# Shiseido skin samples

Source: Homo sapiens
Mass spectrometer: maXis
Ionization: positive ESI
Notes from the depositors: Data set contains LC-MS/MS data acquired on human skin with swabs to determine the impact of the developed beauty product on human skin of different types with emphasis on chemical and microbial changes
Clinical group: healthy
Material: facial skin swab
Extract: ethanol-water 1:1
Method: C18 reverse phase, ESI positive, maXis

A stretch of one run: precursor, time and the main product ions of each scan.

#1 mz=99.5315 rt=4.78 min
79.0167 100
79.0741 24
80.9928 31

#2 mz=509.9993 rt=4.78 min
77.0681 20
245.2787 19
340.9199 19
373.8091 21
392.9082 22
433.9518 20
454.9554 23
498.4958 39
507.4957 100
507.9940 42

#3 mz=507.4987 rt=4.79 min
179.0367 34
308.9125 35
349.0020 30
368.9799 33
432.3033 38
440.8206 39
442.5036 37
458.0850 44
498.4881 100
505.3035 37

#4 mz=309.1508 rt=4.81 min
108.0882 28
121.1001 31
191.9137 29
235.0884 30
239.1166 24
243.9026 34
263.8790 23
273.1469 29
289.2219 34
309.1530 100

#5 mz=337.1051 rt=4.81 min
109.1027 25
145.0530 16
181.1576 14
192.1200 15
241.0442 14
285.0197 13
317.2809 15
335.2182 19
335.2965 19
337.1037 100

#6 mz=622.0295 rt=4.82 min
177.1256 8
267.0513 8
275.8559 15
358.1357 15
377.9417 9
430.3392 8
439.1649 8
457.9923 10
613.3860 13
622.0314 100

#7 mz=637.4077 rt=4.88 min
103.0730 26
176.1022 21
177.1133 37
290.9313 24
428.8300 24
432.9434 25
535.0513 23
549.8491 23
590.7640 25
637.4070 100

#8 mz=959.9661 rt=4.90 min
254.2430 12
361.1394 13
439.7856 12
451.5047 10
517.8794 10
596.9990 14
617.1238 9
673.1887 9
832.8021 9
959.9557 100

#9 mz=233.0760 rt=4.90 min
185.0775 11
198.9289 8
202.9552 8
209.9275 7
233.0794 100

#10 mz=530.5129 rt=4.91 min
103.0771 75
105.0717 100
154.0944 68
291.1675 68
333.1522 78
456.9711 73
498.4954 72
507.4993 93
508.0056 86
509.4951 93

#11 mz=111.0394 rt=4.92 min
87.0067 45
88.0197 25
91.0243 48
96.0131 49
97.0279 100
100.0332 39
106.0106 43

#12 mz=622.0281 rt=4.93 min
133.0899 9
167.0656 9
229.9133 10
400.0050 9
519.1068 10
539.9985 11
600.7260 9
619.3372 9
620.3585 9
622.0272 100

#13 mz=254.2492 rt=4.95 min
105.0712 12
219.9327 6
224.2464 7
225.0912 7
232.9350 8
234.9489 6
235.9504 9
241.9362 12
242.9382 8
254.2472 100

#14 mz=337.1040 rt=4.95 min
114.0909 29
155.1461 23
236.0574 45
240.1678 33
256.1543 35
263.1585 32
269.0809 27
305.9394 45
335.2201 51
337.1057 100

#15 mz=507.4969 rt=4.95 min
107.0858 18
321.9033 19
349.0049 20
412.9966 18
442.4987 21
488.8283 19
498.4967 44
505.2695 19
505.3549 19
507.4948 100

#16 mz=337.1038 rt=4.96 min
99.0798 9
125.0292 9
140.1437 7
151.1012 7
185.0292 10
196.1049 7
294.6891 10
297.9275 8
335.2167 21
337.1051 100

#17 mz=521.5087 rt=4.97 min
289.9350 26
379.4580 27
426.8397 31
451.4975 31
464.0137 27
498.4964 61
507.4908 100
510.0045 37
519.3387 36
519.9974 32

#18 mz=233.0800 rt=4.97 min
179.0251 11
203.0976 10
214.9304 7
217.1089 3
233.0789 100

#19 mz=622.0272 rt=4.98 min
193.1221 8
226.9081 11
408.0017 9
424.8419 8
428.8379 13
486.2694 10
540.0108 12
619.3453 8
619.3773 12
622.0310 100

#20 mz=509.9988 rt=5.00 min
292.8597 53
339.9388 63
340.9020 42
382.0664 41
419.1295 48
433.9421 55
451.4896 76
498.4929 68
507.5030 100
507.9888 70

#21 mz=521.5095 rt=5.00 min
229.9269 58
352.0268 37
395.4800 39
422.9259 43
435.1674 41
453.9487 40
480.4923 41
498.6859 44
507.5042 100
507.9958 47

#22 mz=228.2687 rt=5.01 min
133.0582 1
228.2683 100

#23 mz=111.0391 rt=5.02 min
74.9363 100
74.9868 67
79.0144 68

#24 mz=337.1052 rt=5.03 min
136.0758 17
184.0675 13
193.0819 14
254.8683 11
272.8939 11
277.1397 14
299.9042 15
318.9348 15
327.8706 21
337.1058 100

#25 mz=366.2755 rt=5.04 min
151.1347 90
161.1368 77
223.0873 70
247.0978 100
282.8587 75
318.9242 88
344.8838 79
347.2242 62
348.2460 72
349.8715 85

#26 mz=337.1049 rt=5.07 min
143.0997 8
258.8994 8
276.9095 8
284.8514 10
294.9185 9
297.1228 10
301.9445 8
327.8925 9
335.2219 20
337.1011 100

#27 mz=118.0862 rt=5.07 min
116.9337 11
118.0879 100
118.2325 4

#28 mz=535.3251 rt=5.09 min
117.0889 25
133.0894 19
177.0478 15
229.0574 16
265.1133 17
301.0428 15
321.9527 17
350.8657 16
430.3488 19
535.3265 100

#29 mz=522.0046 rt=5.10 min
159.0764 22
221.1457 21
324.1301 23
365.1535 24
385.6591 23
480.4818 21
498.4882 40
507.4974 100
516.4990 20
520.0007 22

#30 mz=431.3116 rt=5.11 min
170.0988 20
187.0918 18
231.8988 23
254.2422 57
255.2477 19
298.2760 100
299.2812 25
372.2088 19
411.1296 27
420.9730 24

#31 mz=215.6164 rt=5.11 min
171.0069 68
175.1271 86
192.9979 100

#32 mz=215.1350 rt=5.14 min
148.0868 100
168.0228 45
174.1114 70
193.1301 42
206.1307 78

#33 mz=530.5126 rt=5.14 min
202.1029 23
248.9189 27
280.8867 24
437.3378 30
494.2986 26
498.4858 35
498.6646 25
498.9955 36
507.5025 100
508.0140 59

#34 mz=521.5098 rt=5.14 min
285.9093 45
293.9019 41
295.2234 41
450.8058 42
483.1616 41
498.4850 46
502.8051 42
507.4890 100
519.2623 55
519.3196 52

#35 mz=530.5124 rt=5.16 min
119.0824 43
223.1319 47
231.0703 46
275.1305 42
367.1532 43
433.9415 45
498.4913 92
507.4992 100
508.0054 49
520.0142 50

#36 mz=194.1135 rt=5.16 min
81.0408 22
95.0514 70
140.9937 37
149.1364 33
158.9698 23
167.0684 57
174.9706 7
176.9805 100
177.0310 6

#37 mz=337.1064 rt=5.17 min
218.1293 27
242.9218 17
274.0011 25
277.1810 14
281.9284 14
287.9722 17
315.0860 26
320.8769 24
335.2180 75
337.1071 100

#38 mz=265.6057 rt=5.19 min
107.0487 12
155.0011 21
165.0537 15
169.0510 100
173.0519 18
236.0907 41
245.0969 52
248.9481 13
254.0975 55
255.1028 18

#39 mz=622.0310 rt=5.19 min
244.0153 12
266.0996 13
345.3302 13
382.2267 12
437.1921 41
438.1908 25
454.1515 13
504.1035 13
539.9944 12
622.0271 100

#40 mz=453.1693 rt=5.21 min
122.0678 30
177.0484 22
280.9277 33
298.2683 25
360.1045 31
363.1508 20
401.1463 21
409.2815 41
441.4171 34
453.1698 100

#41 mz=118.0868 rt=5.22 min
97.5348 12
118.0861 100

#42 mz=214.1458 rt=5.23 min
131.9276 7
143.0592 15
149.0190 19
159.1136 12
190.9997 9
194.9446 27
195.1663 15
197.1241 17
205.1376 41
214.1441 100

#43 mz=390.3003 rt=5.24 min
126.0507 29
150.0287 7
214.1452 8
268.2635 100
269.2647 8
290.2408 36
335.3019 95
355.1886 8
370.8702 15
390.2983 52

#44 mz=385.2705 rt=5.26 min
185.0909 100
203.0996 14
217.0122 8
268.1774 6
284.9022 5
347.1614 6
361.8669 7
364.8575 9
374.2110 7
383.3008 6

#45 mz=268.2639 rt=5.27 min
109.0980 21
177.1093 29
227.1054 16
249.9440 11
255.1054 17
268.2651 100

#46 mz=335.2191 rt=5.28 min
103.0523 15
160.1224 13
219.1310 17
264.9246 24
291.7772 3
308.9120 12
317.2308 21
319.2347 15
333.1289 13
335.2165 100

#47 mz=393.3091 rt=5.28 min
113.0573 88
167.0390 100
207.0534 70
269.9757 65
290.2396 63
337.3831 75
338.8406 64
367.1785 59
372.8837 63
373.2383 64

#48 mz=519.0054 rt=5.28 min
117.0902 41
395.9886 18
442.5016 22
451.4906 18
480.4854 20
498.5001 40
498.6085 18
507.5004 100
508.5162 20
517.3080 46

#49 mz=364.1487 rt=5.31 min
175.0883 32
192.9449 42
196.1324 36
208.9629 55
246.9043 44
292.8443 29
326.8642 49
341.1279 100
345.1582 37
359.1434 58

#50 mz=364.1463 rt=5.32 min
136.9238 50
176.9863 18
190.9541 52
192.8713 19
208.9614 24
239.1409 22
272.8487 26
341.1301 100
346.1398 22
359.1417 41

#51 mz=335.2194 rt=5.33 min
169.1953 9
181.0821 12
195.0936 9
228.9003 10
289.2180 9
317.3109 5
320.2140 5
333.2563 6
335.2193 100

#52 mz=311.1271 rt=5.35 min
101.0594 4
119.0946 5
142.9379 27
143.1074 5
171.0166 5
271.0392 7
278.2152 4
280.2860 5
293.2178 5
311.1278 100

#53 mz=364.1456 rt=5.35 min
117.0142 16
172.9405 18
177.9451 13
178.9603 14
190.9524 27
192.8781 13
194.9155 14
341.1327 100
345.1198 18
359.1446 23

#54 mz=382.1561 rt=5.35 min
109.0646 17
136.9226 45
190.9545 26
341.1288 100
359.1420 71
364.1449 34
365.1411 24
377.1566 35
380.3025 18
382.1566 42

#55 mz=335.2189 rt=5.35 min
109.0646 8
195.1429 5
254.8567 6
319.2874 5
333.2007 8
335.2209 100

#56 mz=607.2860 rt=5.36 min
190.9514 97
323.1216 53
341.1371 71
359.1421 100
377.1540 35
421.0852 41
439.0956 49
457.1109 46
509.3149 51
593.2569 38

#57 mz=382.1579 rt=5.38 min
172.9475 33
173.9463 19
190.9530 51
341.1316 100
342.1352 29
359.1437 31
360.1438 29
364.1545 26
377.1471 48
382.1628 24

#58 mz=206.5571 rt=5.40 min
105.0332 100
106.0358 7
107.0434 3
160.9903 15
179.0020 12
186.0364 3
195.0494 13
197.0126 16
204.0582 6
205.0546 3

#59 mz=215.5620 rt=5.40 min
105.0340 100
106.0347 12
160.9915 7
179.0043 8
195.0480 27
197.0071 13
204.0550 16

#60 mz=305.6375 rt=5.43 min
149.0568 100
183.1812 62
197.0152 57
228.0955 51
258.2115 50
277.2612 45
286.1909 47
287.1252 44
288.1783 80
289.1485 45
